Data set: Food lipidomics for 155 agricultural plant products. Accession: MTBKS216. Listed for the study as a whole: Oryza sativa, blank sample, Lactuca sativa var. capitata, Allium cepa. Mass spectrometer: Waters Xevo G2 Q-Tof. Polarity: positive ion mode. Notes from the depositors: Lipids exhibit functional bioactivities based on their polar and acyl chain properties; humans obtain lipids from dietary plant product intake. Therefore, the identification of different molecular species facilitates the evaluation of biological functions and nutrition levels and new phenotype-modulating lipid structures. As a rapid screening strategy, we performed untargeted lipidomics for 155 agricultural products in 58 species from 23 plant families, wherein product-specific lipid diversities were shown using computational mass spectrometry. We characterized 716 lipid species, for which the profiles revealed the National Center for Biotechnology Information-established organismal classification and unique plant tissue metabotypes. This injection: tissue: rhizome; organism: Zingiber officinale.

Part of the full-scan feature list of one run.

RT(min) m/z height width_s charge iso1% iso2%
3.04 685.496 8.5e2 4 - - -
3.04 178.090 8.4e2 3 - - -
3.04 721.541 7.1e2 3 - - -
3.04 303.192 6.9e2 3 - - -
3.04 670.520 6.8e2 3 - - -
3.04 177.163 6.3e2 2 - - -
3.04 698.497 6.2e2 4 - - -
3.04 334.234 6.2e2 4 - - -
3.04 646.472 4.9e2 5 - - -
3.04 802.578 4.5e2 3 - - -
3.04 427.305 4.3e2 6 - - -
3.04 672.503 3.9e2 8 - - -
3.04 637.450 3.7e2 2 - - -
3.04 255.214 3.3e2 1 - - -
3.05 607.430 1.6e3 3 - - -
3.05 401.285 9.1e2 8 - - -
3.05 720.533 9.1e2 6 - - -
3.05 470.418 4.9e2 3 - - -
3.05 486.367 4.0e2 2 - - -
3.05 700.527 9.8e2 9 - - -
3.05 356.298 9.3e2 2 - - -
3.05 204.182 8.8e2 9 - - -
3.05 429.291 7.2e2 1 - - -
3.05 170.128 6.3e2 12 - - -
3.05 633.456 6.0e2 3 1 64 -
3.05 647.410 6.0e2 3 - - -
3.05 347.221 5.5e2 3 - - -
3.05 209.082 5.2e2 2 - - -
3.05 121.102 5.1e2 2 - - -
3.05 670.510 4.0e2 2 - - -
3.05 584.422 3.6e2 2 - - -
3.05 707.477 3.6e2 3 - - -
3.06 487.295 1.1e3 5 - - -
3.06 691.446 1.0e3 5 - - -
3.06 610.446 9.2e2 5 - - -
3.06 219.173 8.9e2 7 - - -
3.06 630.471 4.4e2 12 - - -
3.06 161.136 4.3e2 3 - - -
3.06 664.472 3.8e2 8 - - -
3.06 314.246 3.7e2 2 - - -
3.06 608.428 1.7e3 7 1 55 -
3.06 657.487 1.6e3 4 - - -
3.06 725.508 1.3e3 3 1 63 -
3.06 215.181 1.2e3 5 - - -
3.06 388.287 8.5e2 4 - - -
3.06 201.166 6.3e2 8 - - -
3.06 671.473 5.5e2 7 - - -
3.06 611.435 5.3e2 3 - - -
3.06 488.293 5.0e2 7 - - -
3.06 632.458 3.5e2 8 - - -
3.07 259.169 1.1e3 9 - - -
3.07 684.471 7.7e2 4 - - -
3.07 570.427 5.2e2 7 - - -
3.07 229.192 4.1e2 8 - - -
3.07 448.284 4.0e2 5 - - -
3.07 188.963 3.9e2 9 - - -
3.07 111.092 3.4e2 9 - - -
3.07 702.470 3.3e2 6 - - -
3.09 179.070 1.8e3 7 - - -
3.09 345.276 1.3e3 6 - - -
3.09 635.364 1.1e3 4 - - -
3.09 284.210 1.0e3 6 - - -
3.09 628.459 8.4e2 8 1 61 -
3.09 614.445 7.6e2 4 - - -
3.09 141.127 7.4e2 3 - - -
3.09 562.386 6.7e2 3 - - -
3.09 582.421 5.8e2 6 - - -
3.09 241.198 5.5e2 5 - - -
3.09 521.362 4.9e2 6 - - -
3.09 662.478 4.3e2 7 - - -
3.09 598.434 4.0e2 5 - - -
3.09 598.464 3.7e2 7 - - -
3.11 798.566 1.9e3 8 - - -
3.11 436.336 1.2e3 6 - - -
3.11 712.497 1.2e3 7 - - -
3.11 147.933 9.2e2 14 - - -
3.11 413.261 7.4e2 8 - - -
3.11 730.527 6.7e2 9 - - -
3.11 135.120 6.4e2 7 - - -
3.11 261.148 6.2e2 6 - - -
3.11 385.281 5.6e2 5 - - -
3.11 664.484 4.1e2 13 - - -
3.11 647.465 3.9e2 8 - - -
3.11 719.483 3.5e2 6 - - -
3.13 450.358 1.5e3 5 - - -
3.13 436.343 1.4e3 6 - - -
3.13 569.429 9.2e2 7 - - -
3.13 648.456 9.1e2 7 - - -
3.13 567.394 4.8e2 8 - - -
3.13 449.335 4.7e2 7 - - -
3.15 692.461 9.5e2 9 - - -
3.15 602.441 9.1e2 8 - - -
3.15 772.550 6.4e2 8 - - -
3.15 275.164 6.3e2 10 - - -
3.15 401.290 5.5e2 14 - - -
3.15 177.053 5.1e2 8 - - -
3.15 513.392 4.4e2 5 - - -
3.15 774.567 4.2e2 6 - - -
3.17 549.389 1.1e3 11 - - -
3.18 135.117 1.9e3 11 - - -
3.18 485.357 1.8e3 4 - - -
3.18 758.553 6.6e2 5 - - -
3.18 351.254 6.5e2 8 - - -
3.18 585.441 5.5e2 2 - - -
3.18 137.066 5.0e2 7 - - -
3.18 742.492 4.0e2 7 - - -
3.19 279.158 1.4e3 4 - - -
3.19 509.366 1.1e3 9 - - -
3.19 459.350 7.5e2 2 - - -
3.19 523.378 6.9e2 3 - - -
3.19 190.960 6.2e2 10 - - -
3.19 153.130 4.8e2 2 - - -
3.19 233.190 1.2e3 12 - - -
3.19 808.565 5.9e2 1 - - -
3.20 370.306 1.1e3 15 - - -
3.20 450.352 6.9e2 4 - - -
3.20 654.477 6.8e2 4 - - -
3.20 707.443 6.6e2 7 - - -
3.20 479.352 5.5e2 11 - - -
3.20 550.387 5.3e2 4 - - -
3.20 161.132 4.6e2 12 - - -
3.21 728.532 1.2e3 5 - - -
3.21 656.490 1.0e3 5 - - -
3.21 292.167 4.4e2 6 - - -
3.21 605.443 3.9e2 8 - - -
3.22 303.228 1.9e3 11 - - -
3.22 668.485 1.5e3 5 - - -
3.22 700.512 1.2e3 5 1 43 -
3.22 219.175 8.9e2 12 - - -
3.22 802.579 7.7e2 7 - - -
3.22 284.235 7.6e2 6 - - -
3.22 686.489 6.0e2 6 - - -
3.22 271.248 4.0e2 5 - - -
3.22 355.301 3.9e2 9 - - -
3.22 147.933 3.5e2 6 - - -
3.25 485.361 2.0e3 6 1 29 -
3.25 334.237 1.7e3 7 - - -
3.25 541.399 1.1e3 5 - - -
3.25 188.953 6.4e2 5 - - -
3.25 720.490 3.9e2 7 - - -
3.27 571.423 7.9e2 5 - - -
3.27 512.389 7.4e2 5 - - -
3.27 756.544 6.1e2 10 - - -
3.28 582.450 1.1e3 4 - - -
3.28 496.379 1.0e3 5 - - -
3.28 572.433 6.3e2 6 - - -
3.28 497.381 6.2e2 7 - - -
3.28 604.447 4.2e2 5 - - -
3.28 739.525 3.7e2 9 - - -
3.28 598.475 3.3e2 4 - - -
3.29 585.420 1.7e3 5 - - -
3.29 331.225 1.6e3 6 1 28 -
3.29 349.237 1.5e3 8 - - -
3.29 621.476 9.1e2 8 - - -
3.29 684.508 9.1e2 5 - - -
3.29 775.572 8.7e2 8 - - -
3.29 948.659 7.9e2 7 - - -
3.29 584.429 7.1e2 12 - - -
3.29 204.179 6.9e2 5 - - -
3.29 715.510 4.7e2 7 - - -
3.29 147.117 4.6e2 12 - - -
3.29 635.451 4.4e2 7 - - -
3.29 480.322 3.8e2 2 - - -
3.29 707.475 3.7e2 3 - - -
3.29 673.481 3.4e2 4 - - -
3.29 617.445 1.4e3 6 - - -
3.29 255.210 1.4e3 9 - - -
3.29 149.932 8.7e2 10 - - -
3.29 525.391 8.6e2 2 - - -
3.29 510.382 6.8e2 5 - - -
3.29 215.182 5.6e2 2 - - -
3.29 371.318 5.4e2 3 - - -
3.29 671.475 4.6e2 4 - - -
3.29 610.450 4.0e2 2 - - -
3.30 682.504 1.5e3 13 - - -
3.30 537.387 6.5e2 10 - - -
3.30 719.481 5.5e2 2 - - -
3.30 221.191 5.3e2 6 - - -
3.30 149.132 4.4e2 10 - - -
3.30 188.950 4.2e2 1 - - -
3.30 690.506 8.0e2 5 - - -
3.30 204.186 7.7e2 2 - - -
3.30 713.511 6.1e2 6 - - -
3.30 594.428 5.9e2 4 - - -
3.30 749.535 3.5e2 3 - - -
3.31 622.464 1.2e3 5 - - -
3.31 291.193 8.8e2 3 - - -
3.31 606.469 8.7e2 2 - - -
3.31 676.503 8.4e2 6 - - -
3.31 488.374 6.6e2 4 - - -
3.31 358.310 3.9e2 3 - - -
3.31 493.336 3.5e2 3 - - -
3.31 621.451 1.7e3 8 - - -
3.31 509.352 9.8e2 2 - - -
3.31 683.503 7.9e2 5 - - -
3.31 835.526 7.4e2 2 - - -
3.31 598.426 5.7e2 5 - - -
3.31 485.367 5.7e2 3 - - -
3.31 604.440 5.2e2 8 - - -
3.31 557.429 5.0e2 2 - - -
3.31 139.148 4.9e2 2 - - -
3.31 274.231 4.4e2 2 - - -
3.31 665.487 4.3e2 12 - - -
3.32 233.187 1.2e3 8 - - -
3.32 283.211 8.2e2 7 - - -
3.32 344.261 7.1e2 13 - - -
3.32 698.505 6.8e2 3 - - -
3.32 749.566 5.1e2 6 - - -
3.32 797.522 4.2e2 6 - - -
3.32 786.531 3.8e2 3 - - -
3.32 568.439 3.6e2 4 - - -
3.32 706.507 3.6e2 12 - - -
3.32 648.490 6.0e2 3 - - -
3.32 760.498 5.4e2 9 - - -
3.32 235.204 4.9e2 5 - - -
3.32 710.536 3.4e2 10 - - -
3.33 684.510 1.0e3 10 - - -
3.33 204.182 1.0e3 9 - - -
3.33 597.413 1.0e3 8 - - -
3.33 767.560 7.3e2 3 - - -
3.33 664.497 6.6e2 9 - - -
3.33 949.653 6.1e2 9 - - -
3.33 284.235 6.1e2 3 - - -
3.33 800.602 4.4e2 5 - - -
3.34 509.366 1.9e3 4 - - -
3.34 619.438 1.7e3 11 - - -
3.34 533.400 1.1e3 4 - - -
3.34 675.465 9.1e2 4 - - -
3.34 137.061 8.1e2 8 - - -
3.34 321.314 6.7e2 4 - - -
3.34 201.166 5.9e2 10 - - -
3.35 609.465 1.3e3 5 1 57 -
3.35 400.279 1.2e3 10 - - -
3.35 636.464 1.0e3 4 - - -
3.35 798.559 9.7e2 6 - - -
3.35 711.525 8.8e2 5 - - -
3.35 423.361 7.4e2 3 - - -
3.35 581.426 6.5e2 5 - - -
3.35 699.519 5.5e2 9 - - -
3.35 190.959 5.1e2 12 - - -
3.35 177.164 4.7e2 8 - - -
3.35 603.473 4.5e2 7 - - -
3.37 714.509 1.5e3 8 - - -
3.37 748.569 9.7e2 7 - - -
3.37 119.086 8.8e2 5 - - -
3.37 550.391 8.4e2 10 - - -
3.37 523.369 7.0e2 10 - - -
3.37 705.550 3.3e2 7 - - -
3.39 599.433 1.9e3 7 - - -
3.39 137.134 1.2e3 5 - - -
3.39 169.129 8.9e2 6 - - -
3.39 317.240 8.0e2 7 - - -
3.39 690.496 6.0e2 7 - - -
3.39 700.497 5.9e2 5 - - -
3.39 848.594 5.0e2 5 - - -
3.39 583.448 4.4e2 6 - - -
3.39 658.503 4.2e2 5 - - -
3.39 161.132 3.5e2 6 - - -
3.40 384.284 9.4e2 5 - - -
3.40 744.500 8.0e2 7 - - -
3.40 487.297 7.1e2 8 - - -
3.40 702.516 5.3e2 9 - - -
3.40 698.533 5.2e2 7 - - -
3.42 607.436 1.9e3 3 - - -
3.42 682.513 1.6e3 8 - - -
3.42 1175.865 1.5e3 6 1 89 -
3.42 656.501 7.6e2 6 - - -
3.42 267.211 7.1e2 4 - - -
3.42 493.332 7.0e2 7 - - -
3.42 715.510 5.4e2 16 - - -
3.42 837.531 4.2e2 9 - - -
3.42 674.478 3.9e2 8 - - -
3.43 149.023 1.2e3 14 - - -
3.43 415.325 6.3e2 6 - - -
3.43 715.525 4.9e2 10 - - -
3.43 423.365 4.8e2 13 - - -
3.43 512.386 4.8e2 3 - - -
3.43 177.056 4.7e2 6 - - -
3.43 370.313 4.7e2 7 - - -
3.43 645.454 3.6e2 9 - - -
3.45 647.421 6.5e2 6 - - -
3.45 188.958 5.6e2 32 - - -
3.45 215.181 5.3e2 13 - - -
3.45 697.522 3.3e2 3 - - -
3.46 646.448 1.9e3 5 - - -
3.46 585.449 6.9e2 5 - - -
3.46 564.406 6.3e2 5 - - -
3.46 718.478 1.9e3 10 1 49 -
3.46 419.318 1.6e3 10 - - -
3.46 758.567 1.1e3 6 1 36 -
3.46 757.553 8.1e2 4 - - -
3.46 577.410 8.1e2 5 - - -
3.46 427.359 6.5e2 3 - - -
3.46 684.547 6.1e2 7 - - -
3.46 399.354 5.5e2 6 - - -
3.46 850.612 5.4e2 11 - - -
3.46 171.150 4.7e2 5 - - -
3.46 771.514 4.0e2 11 - - -
3.46 686.532 3.8e2 3 - - -
3.46 734.525 3.4e2 5 - - -
3.47 549.394 1.6e3 6 - - -
3.47 568.427 1.2e3 7 - - -
3.47 501.399 6.3e2 3 - - -
3.47 765.553 3.6e2 8 - - -
3.48 722.510 1.8e3 6 1 53 -
3.48 319.231 1.5e3 5 - - -
3.48 916.646 8.7e2 5 - - -
3.48 569.433 7.8e2 6 - - -
3.48 570.439 7.4e2 4 - - -
3.48 950.663 5.7e2 20 - - -
3.48 403.288 5.0e2 6 - - -
3.49 306.279 1.9e3 6 1 20 -
3.49 523.375 1.4e3 5 - - -
3.49 386.281 5.2e2 4 - - -
3.49 799.561 4.8e2 13 - - -
3.49 621.468 4.6e2 8 - - -
3.49 894.635 4.6e2 3 - - -
3.49 191.177 4.2e2 8 - - -
3.49 320.228 3.8e2 3 - - -
3.50 398.307 7.1e2 7 - - -
3.50 217.193 6.7e2 4 - - -
3.50 585.440 6.4e2 13 - - -
3.50 284.240 6.2e2 11 - - -
3.50 430.375 4.8e2 6 - - -
3.50 690.511 4.5e2 10 - - -
3.51 565.424 1.0e3 7 1 54 -
3.51 720.502 9.4e2 5 - - -
3.51 563.415 8.3e2 6 - - -
3.51 302.223 6.7e2 9 - - -
3.51 756.561 6.6e2 11 - - -
3.51 621.459 6.4e2 9 - - -
3.51 585.462 6.1e2 10 - - -
3.51 683.526 6.1e2 6 - - -
3.51 632.464 5.2e2 15 - - -
3.51 736.495 4.7e2 6 1 71 -
3.51 586.449 4.6e2 8 - - -
3.51 700.518 4.3e2 6 - - -
3.51 916.599 3.5e2 6 - - -
3.53 513.394 1.2e3 14 1 40 -
3.53 775.548 1.1e3 4 - - -
3.53 853.567 7.5e2 3 - - -
3.53 724.501 6.7e2 7 - - -
3.53 828.565 6.3e2 4 - - -
3.53 605.453 6.2e2 7 - - -
3.53 898.579 6.2e2 6 - - -
3.53 636.462 4.7e2 7 - - -
3.53 361.316 4.2e2 5 - - -
3.55 361.275 1.2e3 4 - - -
3.55 680.501 6.4e2 5 - - -
3.55 786.573 5.0e2 8 - - -
3.55 760.574 3.4e2 9 - - -
3.58 303.227 1.9e3 9 - - -
3.58 700.497 5.4e2 6 - - -
3.58 839.520 4.6e2 6 - - -
3.58 606.453 4.4e2 7 - - -
3.58 515.412 1.5e3 7 - - -
3.58 881.560 1.1e3 4 - - -
3.58 384.288 8.3e2 8 - - -
3.58 598.486 7.8e2 7 - - -
3.58 852.586 7.4e2 3 - - -
3.58 493.328 6.6e2 9 - - -
3.58 414.306 6.0e2 12 - - -
3.58 638.479 5.0e2 6 - - -
3.58 653.499 3.7e2 6 - - -
3.58 752.542 3.6e2 10 - - -
3.58 734.544 3.4e2 9 - - -
3.59 602.467 1.3e3 3 - - -
3.59 361.232 8.7e2 3 - - -
3.59 830.558 4.9e2 10 - - -
3.59 639.484 3.9e2 9 - - -
3.59 604.442 3.3e2 10 - - -
3.61 640.502 6.3e2 5 - - -
3.61 776.610 6.1e2 4 - - -
3.63 147.117 6.4e2 18 - - -
3.63 711.514 3.8e2 4 - - -
3.64 509.365 1.5e3 4 - - -
3.64 149.928 7.2e2 21 - - -
3.64 608.460 6.6e2 5 - - -
3.64 170.129 6.5e2 30 - - -
3.64 758.500 5.4e2 9 - - -
3.64 415.358 3.6e2 5 - - -
3.65 217.195 1.1e3 17 - - -
3.65 766.524 6.4e2 8 - - -
3.65 684.513 5.3e2 5 - - -
3.65 680.521 3.6e2 5 - - -
3.66 584.444 1.7e3 20 - - -
3.66 730.531 8.6e2 8 - - -
3.66 205.193 6.1e2 10 - - -
3.66 654.506 4.7e2 17 - - -
3.66 361.280 4.5e2 3 - - -
3.66 169.130 4.2e2 12 - - -
3.66 635.491 4.1e2 5 - - -
3.66 137.058 3.5e2 5 - - -
3.67 488.409 1.1e3 2 - - -
3.67 384.291 8.6e2 9 - - -
3.67 291.158 8.2e2 5 - - -
3.67 567.404 4.9e2 4 - - -
3.67 653.505 4.5e2 8 - - -
3.67 347.218 4.5e2 15 - - -
3.67 683.514 3.9e2 8 - - -
